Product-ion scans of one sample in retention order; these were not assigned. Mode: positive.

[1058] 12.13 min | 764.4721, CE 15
strong (>30%): 58.9632 221.9028 269.0737 470.2934 527.3107 571.6923 591.3723 638.8870 755.1616 755.5940

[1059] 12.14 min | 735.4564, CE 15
strong (>30%): 562.6083 654.5652 662.1862 686.4198 693.2132 706.2601 706.9630 723.6451 726.3078 735.4658

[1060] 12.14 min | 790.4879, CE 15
strong (>30%): 460.5319 518.9196 564.7657 604.9657 636.3929 650.9968 702.0466 715.7241 758.1378 784.4993

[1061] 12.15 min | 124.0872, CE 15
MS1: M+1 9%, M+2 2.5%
strong (>30%): 108.0544 109.0596 122.0797 124.0853

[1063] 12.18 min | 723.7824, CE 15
strong (>30%): 414.5101 477.3064 577.3669 581.1132 629.4031 669.9141 703.4231 703.7053 722.0200 722.1199

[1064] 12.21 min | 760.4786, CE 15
strong (>30%): 213.1095 483.2994 504.7966 568.3345 598.3756 645.5974 668.0094 747.0629 749.2821 760.4738

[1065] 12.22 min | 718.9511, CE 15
strong (>30%): 400.9064 442.5159 460.0451 514.8191 570.2427 607.8644 621.3872 650.4058 653.9976 706.1918

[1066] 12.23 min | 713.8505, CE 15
strong (>30%): 149.0864 357.2589 403.2332 416.7559 538.3246 545.5869 604.8926 625.6297 680.0891 692.7579

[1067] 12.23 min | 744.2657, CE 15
strong (>30%): 337.1945 352.0366 363.7296 432.2614 516.6625 598.1639 598.3560 662.5849 721.4219 734.8022

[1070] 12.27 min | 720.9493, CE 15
strong (>30%): 503.4504 557.3358 613.8791 618.4191 622.9841 627.5900 655.5665 656.4168 670.8209 716.6561

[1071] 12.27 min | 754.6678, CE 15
strong (>30%): 502.5652 563.1110 662.6459 688.8192 721.7211 723.2491 736.4622 740.4619 742.9767 745.8740

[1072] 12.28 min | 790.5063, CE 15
strong (>30%): 292.7841 436.8470 544.6636 633.8950 649.4139 711.4437 723.4359 781.1047 785.8325 788.9985

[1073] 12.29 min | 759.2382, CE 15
strong (>30%): 184.0733 479.4760 574.8372 607.9586 638.6592 664.4153 699.4507 714.7518 741.8431 749.8835

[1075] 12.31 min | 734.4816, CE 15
strong (>30%): 389.2342 546.6642 608.3792 673.2260 680.9722 714.1914 718.1037 726.2679 729.6671 732.9786

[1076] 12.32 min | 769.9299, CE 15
strong (>30%): 431.2581 630.2150 671.1996 681.7802 707.0378 736.9305 738.4514 750.1458 763.1460 763.5342

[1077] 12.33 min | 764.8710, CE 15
strong (>30%): 377.9022 494.5546 581.0284 701.7278 721.1201 731.4702 746.6011 749.4720 752.8807 755.1377

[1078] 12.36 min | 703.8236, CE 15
strong (>30%): 465.9481 487.2938 489.2981 508.9837 543.5338 563.8363 613.1428 654.3842 690.4245 694.7384

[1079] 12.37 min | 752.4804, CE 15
strong (>30%): 474.7952 529.3320 549.0815 566.1064 670.1675 673.6094 738.4681 742.7982
medium (5-30%): 533.3287 656.6577

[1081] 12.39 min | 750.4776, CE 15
strong (>30%): 390.3152 636.3970 647.9996 714.8206 745.2404
medium (5-30%): 518.3274 547.0850 666.0165 721.7934 742.4883

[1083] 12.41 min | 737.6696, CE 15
strong (>30%): 408.2566 477.0234 518.3226 532.6703 624.0032 695.9348 711.4514 728.4619 734.2883 735.9524

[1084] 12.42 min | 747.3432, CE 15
strong (>30%): 202.0560 223.8125 341.8739 388.2132 486.7915 497.2829 612.9009 725.0948 735.4600 736.7510

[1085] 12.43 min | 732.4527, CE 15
strong (>30%): 89.0616 524.7093 541.5829 554.7628 684.4326 689.4402 700.4455 700.7029 713.2206 714.1278

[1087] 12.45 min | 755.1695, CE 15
strong (>30%): 184.0737 468.4609 489.4577 504.9269 540.5687 579.8636 592.2187 731.8134 743.6052 753.2610

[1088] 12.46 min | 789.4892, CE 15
strong (>30%): 468.2118 597.3760 649.6639 654.1456 690.7672 709.4231 750.3763 755.0768 769.6350 785.2632

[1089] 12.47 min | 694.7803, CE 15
strong (>30%): 472.9496 600.6230 601.3699 638.4028 679.7935 684.5841 685.0812
medium (5-30%): 509.3027 526.8160 665.4499

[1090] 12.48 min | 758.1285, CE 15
strong (>30%): 86.0965 184.0715 184.0761 541.5815 606.7253 640.3132 663.8058 696.9256 726.2753 751.9539

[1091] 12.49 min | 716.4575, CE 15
strong (>30%): 422.9139 449.2792 512.3464 535.7299 598.3644 614.3789 624.3909 675.0031 677.2701 693.4469

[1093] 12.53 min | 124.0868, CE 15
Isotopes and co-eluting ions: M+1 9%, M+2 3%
strong (>30%): 59.9651 62.9505 70.9130 80.0226 91.0483 94.0446 100.0553 115.9716 118.0848 124.0852

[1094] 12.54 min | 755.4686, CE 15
strong (>30%): 504.9265 567.5090 590.7114 713.4241 719.7075 725.9417 740.2774 745.2507 750.7873 753.6960

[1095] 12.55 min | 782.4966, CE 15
strong (>30%): 551.0072 555.3333 697.9952 709.9443 710.5707 730.8552 749.4478 755.7960 774.0579 782.4963

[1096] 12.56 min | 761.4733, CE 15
strong (>30%): 390.2653 431.9359 541.8277 567.1088 598.8743 640.4051 705.1870 747.2684 749.8726 761.4802

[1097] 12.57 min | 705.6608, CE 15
strong (>30%): 415.9069 431.1239 432.0547 468.1158 587.0425 602.3880 651.4116 658.9017 673.6537 688.4210

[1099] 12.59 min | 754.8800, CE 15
strong (>30%): 138.1137 432.7386 449.9158 461.2879 548.9155 601.7376 669.1741 692.0250 720.2003 749.5913

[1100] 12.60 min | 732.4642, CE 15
strong (>30%): 413.2924 505.2951 584.1063 587.3146 599.2056 639.6557 658.8930 707.4241 713.0009 715.4521

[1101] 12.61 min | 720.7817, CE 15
strong (>30%): 576.0026 580.5134 635.3691 675.7515 680.4246 694.1059 709.1982 713.0208 718.8517 720.7775

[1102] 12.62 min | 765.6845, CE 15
strong (>30%): 483.0283 573.3572 580.7119 603.8319 627.7462 651.4030 655.3867 673.1295 681.4105 758.6041

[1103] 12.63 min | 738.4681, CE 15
strong (>30%): 271.1512 293.2253 479.9577 564.1638 669.7375 683.6777 708.8466 709.4341 712.2310 716.2996

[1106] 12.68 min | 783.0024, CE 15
strong (>30%): 122.9248 184.0739 346.0040 471.9462 566.8516 606.2189 621.3868 641.9930 643.7452 655.9056

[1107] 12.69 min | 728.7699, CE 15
strong (>30%): 419.7441 464.0302 504.8015 517.3311 585.3367 592.6143 648.4015 654.7489 684.4481 720.9550

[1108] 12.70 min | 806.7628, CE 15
strong (>30%): 184.0731 670.4167
medium (5-30%): 353.2145 510.3182 672.4182 728.7769 757.4810 764.0093 783.8163 797.4603

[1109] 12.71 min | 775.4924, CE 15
strong (>30%): 381.2442 607.3603 641.7780 652.0403 679.4183 686.3902 717.6416 739.4182 741.2675 750.0703

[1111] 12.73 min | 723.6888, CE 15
strong (>30%): 430.9502 572.3370 601.1766 606.9790 657.9299 673.7631 677.1682 695.9096 696.6730 708.4543

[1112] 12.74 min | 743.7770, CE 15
strong (>30%): 531.7322 532.1246 568.5525 610.7164 621.0436 671.9950 689.1085 710.4329 712.8241 739.0164

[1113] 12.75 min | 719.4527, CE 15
strong (>30%): 502.3054 516.8911 582.6804 597.9581 617.0235 625.9507 627.7965 658.9328 683.1249 716.9546

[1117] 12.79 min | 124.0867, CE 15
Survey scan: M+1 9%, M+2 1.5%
strong (>30%): 57.0050 85.0026 85.0994 100.9923 124.0889
medium (5-30%): 50.9746 54.9501 84.0451 95.8648 110.9526

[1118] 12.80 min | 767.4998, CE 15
strong (>30%): 469.8778 653.9829 654.9072 674.6117 682.7529 693.4354 694.4265 711.5884 758.3004 761.1485

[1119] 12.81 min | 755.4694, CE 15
strong (>30%): 467.6679 475.8190 596.5609 677.1708 717.4720 723.9505 732.4713 752.1429 753.7943 755.4647

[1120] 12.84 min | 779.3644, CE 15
strong (>30%): 184.0745 566.1014 578.0273 764.2151
medium (5-30%): 579.3442 581.5449 583.6905 619.5726 642.4070 734.6519

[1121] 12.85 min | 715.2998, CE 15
strong (>30%): 321.0259 374.2133 380.2282 387.2361 521.2928 524.6606 610.1525 624.3856 665.1980 686.4193

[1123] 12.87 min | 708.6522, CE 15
strong (>30%): 241.7950 362.7060 369.2210 469.0314 606.3676 660.3796 679.5009 698.9802 699.4139 703.9180

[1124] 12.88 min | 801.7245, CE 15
strong (>30%): 291.8593 462.0238 479.0063 556.8362 619.4594 698.0274 720.4352 748.4795 794.7540 801.7196

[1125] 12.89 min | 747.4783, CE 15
strong (>30%): 273.1192 475.0531 568.3690 625.2053 655.6924 698.7116 720.6119 728.5176 739.8033 742.9658

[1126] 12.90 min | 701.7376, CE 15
strong (>30%): 394.9928 403.2480 410.7401 478.7962 554.5282 589.5963 592.5258 596.7067 599.0382 652.3969

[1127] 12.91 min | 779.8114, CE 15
strong (>30%): 184.0739 779.8151
medium (5-30%): 367.8939 578.3604 695.4285 700.0903 728.4472 729.0843 746.7047 760.5640

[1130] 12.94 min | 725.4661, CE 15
strong (>30%): 192.1297 501.7176 517.1174 528.8127 554.6003 636.8841 709.8397 713.2731 714.9489 716.9417

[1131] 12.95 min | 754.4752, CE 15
strong (>30%): 184.0737 331.1994 623.6522 659.7983 712.0768 723.6418 725.1998 730.0997 735.4598 744.0325

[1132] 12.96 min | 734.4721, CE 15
strong (>30%): 269.1783 381.2426 411.2414 422.9274 439.0076 481.8081 579.7963 640.3913 658.4341 725.8827

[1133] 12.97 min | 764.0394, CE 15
strong (>30%): 122.9243 490.2931 505.3095 535.3438 551.8295 614.1389 650.6619 659.0911 662.0445 675.0875

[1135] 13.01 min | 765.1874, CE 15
strong (>30%): 103.0771 247.8356 540.6177 604.0998 695.4310 733.4039 748.5804 749.0859 752.4827 753.7853

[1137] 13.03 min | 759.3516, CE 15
strong (>30%): 184.0701 480.0499 542.7337 588.3600 616.7138 637.9633 658.5795 706.4200 746.6733 748.6295

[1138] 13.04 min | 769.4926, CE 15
strong (>30%): 420.2524 504.7082 518.8231 527.0724 586.5450 679.6673 680.8168 695.6996 726.9503 742.7338

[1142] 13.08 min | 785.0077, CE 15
strong (>30%): 177.0987 184.0735 561.1454 592.6937 682.7506 702.0451 760.2923 760.4548 775.6131 781.7453

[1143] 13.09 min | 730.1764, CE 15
strong (>30%): 486.0001 526.3122 547.3484 561.0562 574.1199 651.6516 700.4543 706.1865 714.1074 717.2764

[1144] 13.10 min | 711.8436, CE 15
strong (>30%): 117.0894 166.9524 593.3356 606.3735 615.3799 644.0830 647.1553 659.0297 706.6369 706.8371

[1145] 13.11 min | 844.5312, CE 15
strong (>30%): 645.0388 785.4398 786.4503 831.3186 844.5212
medium (5-30%): 453.7674 734.7071 785.4611 799.4567 817.1707

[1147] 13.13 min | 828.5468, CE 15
strong (>30%): 645.4790 646.4850 769.4584 769.4799 828.5400 828.5574
medium (5-30%): 756.2579 804.8743 813.1952 822.3835

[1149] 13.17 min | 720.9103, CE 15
strong (>30%): 363.1895 392.9005 490.3086 512.3099 567.6783 603.3640 614.0413 693.0870 706.0787 715.4464

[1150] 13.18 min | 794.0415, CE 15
strong (>30%): 478.5436 497.2837 543.8392 585.7684 615.4010 637.8032 671.4880 699.4419 735.4266 737.4536

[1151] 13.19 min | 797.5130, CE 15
strong (>30%): 102.1002 388.2213 444.2829 446.0659 452.2888 576.6494 611.7127 748.9729 767.7909 784.4785

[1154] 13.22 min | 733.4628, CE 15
strong (>30%): 458.2690 544.1405 669.4235 681.4197 689.2205 692.7798 715.2607 721.2916 725.4459 726.6779

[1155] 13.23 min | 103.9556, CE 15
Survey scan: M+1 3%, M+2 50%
strong (>30%): 57.6852 62.2879

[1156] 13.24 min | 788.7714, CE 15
strong (>30%): 522.9134 627.3922 655.3921 745.3406 767.3474 769.7073 773.2374 784.4807 787.0913 788.7803

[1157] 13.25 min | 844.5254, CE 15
strong (>30%): 525.9733 721.7142 762.1988 785.4438 785.4609 786.4505 786.4666 828.0282 834.0119 844.5192

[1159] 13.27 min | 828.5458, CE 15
strong (>30%): 645.4855 769.4662 828.5446
medium (5-30%): 646.4815 769.4857 769.9651 770.4778 806.6489 823.1965 826.5466

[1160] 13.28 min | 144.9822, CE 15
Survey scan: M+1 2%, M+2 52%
strong (>30%): 103.9551 104.0514
medium (5-30%): 52.9849 62.9284 84.8709 105.9527 106.9572 108.0529 119.9785 123.9633

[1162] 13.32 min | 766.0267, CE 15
strong (>30%): 122.9267 720.6495 731.4711 740.1019 743.8441 744.1981 755.3076 761.0579 764.4742 766.0222

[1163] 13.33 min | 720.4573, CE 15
strong (>30%): 519.9092 568.1530 577.3843 686.0513 687.7254 694.8679 704.3268 713.5359 714.3749 717.5912

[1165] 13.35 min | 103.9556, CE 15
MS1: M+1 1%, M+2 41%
strong (>30%): 56.9654 65.0803 68.0638 71.9311 76.9114 85.9664 89.8970 91.8950 96.9268 97.9554

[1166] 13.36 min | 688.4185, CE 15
strong (>30%): 665.4222 688.4276
medium (5-30%): 544.1440 584.6264 641.5512 657.4090 674.1794 675.9280 681.3401 686.4807

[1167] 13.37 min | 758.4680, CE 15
strong (>30%): 184.0729 754.4139 755.4689
medium (5-30%): 64.9688 86.0955 722.3380 729.9052 748.9958 750.4695 750.9260

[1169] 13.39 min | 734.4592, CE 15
strong (>30%): 106.9500 242.9261 658.6398 697.4312 710.5013 723.6377 725.1735 727.2090 727.6549 732.2669

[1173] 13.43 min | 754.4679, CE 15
strong (>30%): 184.0740 754.4745
medium (5-30%): 86.0966 724.6353 742.7402 745.6080 746.0756 747.6222 750.0642 752.6334

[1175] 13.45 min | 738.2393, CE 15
strong (>30%): 89.0599 133.0865 461.2750 703.5098 724.4459 725.9891 728.2403 733.4542 734.2734 738.2300

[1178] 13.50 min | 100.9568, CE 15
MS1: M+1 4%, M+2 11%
strong (>30%): 74.7076 80.5235 95.8720
medium (5-30%): 50.1484 63.4897 63.7904 79.9938 89.9002 94.2189

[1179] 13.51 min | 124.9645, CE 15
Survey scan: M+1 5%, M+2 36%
strong (>30%): 82.4669

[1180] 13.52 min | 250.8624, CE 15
strong (>30%): 99.9351 124.8973 132.0741 132.9010 135.8699 136.9305 137.9633 213.9853 215.8268 243.0617

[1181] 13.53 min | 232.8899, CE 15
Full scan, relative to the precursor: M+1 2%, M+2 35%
strong (>30%): 72.9351 121.0519 131.9002 132.9056 134.8937 173.9340 175.9219 177.9257 194.8939 203.0775

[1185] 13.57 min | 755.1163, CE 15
strong (>30%): 184.0753 242.2005 698.8993 710.6678
medium (5-30%): 124.9999 152.8328 512.0513 679.3099 706.3553 752.7867

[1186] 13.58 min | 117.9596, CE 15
strong (>30%): 61.6212 67.0435

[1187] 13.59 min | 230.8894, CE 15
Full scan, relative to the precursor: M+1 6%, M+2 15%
strong (>30%): 132.9035 150.9129
medium (5-30%): 104.9584 144.9379 150.9380 152.9015 174.1259 180.9671 203.0814 215.8312

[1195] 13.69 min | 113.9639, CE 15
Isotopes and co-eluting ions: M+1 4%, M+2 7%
strong (>30%): 58.9830 61.0726 68.9311 72.9373 78.9540 80.9339 85.9858 92.0829 101.9222 104.0856

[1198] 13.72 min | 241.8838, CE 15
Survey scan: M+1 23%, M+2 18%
strong (>30%): 119.9592 124.9363 153.8657 155.8609 172.8617 183.8822 211.7958 214.8845 219.2503 227.0875

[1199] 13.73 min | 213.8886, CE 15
strong (>30%): 90.9014 90.9041 96.9615 101.9392 107.0194 114.9717 133.9285 134.9453 141.9594 155.8896

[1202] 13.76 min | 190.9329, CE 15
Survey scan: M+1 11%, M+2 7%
strong (>30%): 81.0618 85.0047 92.9050 107.0466 110.9713 111.9662 132.9034 135.0423 158.9518 169.1187

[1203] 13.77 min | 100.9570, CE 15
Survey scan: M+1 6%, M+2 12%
strong (>30%): 92.8659 95.5749
medium (5-30%): 80.6452 95.1130

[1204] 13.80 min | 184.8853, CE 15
strong (>30%): 72.9367 99.9814 104.9089 112.9433 124.0828 127.8933 144.8978 146.9396 149.9526

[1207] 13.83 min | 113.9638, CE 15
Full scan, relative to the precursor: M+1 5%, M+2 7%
strong (>30%): 51.9103 62.0421 67.0668 70.9590 99.0431 99.1087 104.0044

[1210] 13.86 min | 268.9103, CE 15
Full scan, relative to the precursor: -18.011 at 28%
strong (>30%): 108.9772 112.8996 129.8819 140.8662 148.9196 166.9326 198.8568 198.9268 243.7494
medium (5-30%): 134.9100

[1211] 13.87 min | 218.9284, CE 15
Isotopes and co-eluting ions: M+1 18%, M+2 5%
strong (>30%): 118.9205 120.9526 128.0598 130.9656 134.9548 151.9220 156.8897
medium (5-30%): 117.9345 132.9060 134.9009

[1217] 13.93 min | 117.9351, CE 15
strong (>30%): 58.6260 95.5742

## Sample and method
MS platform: Waters SYNAPT G2-S
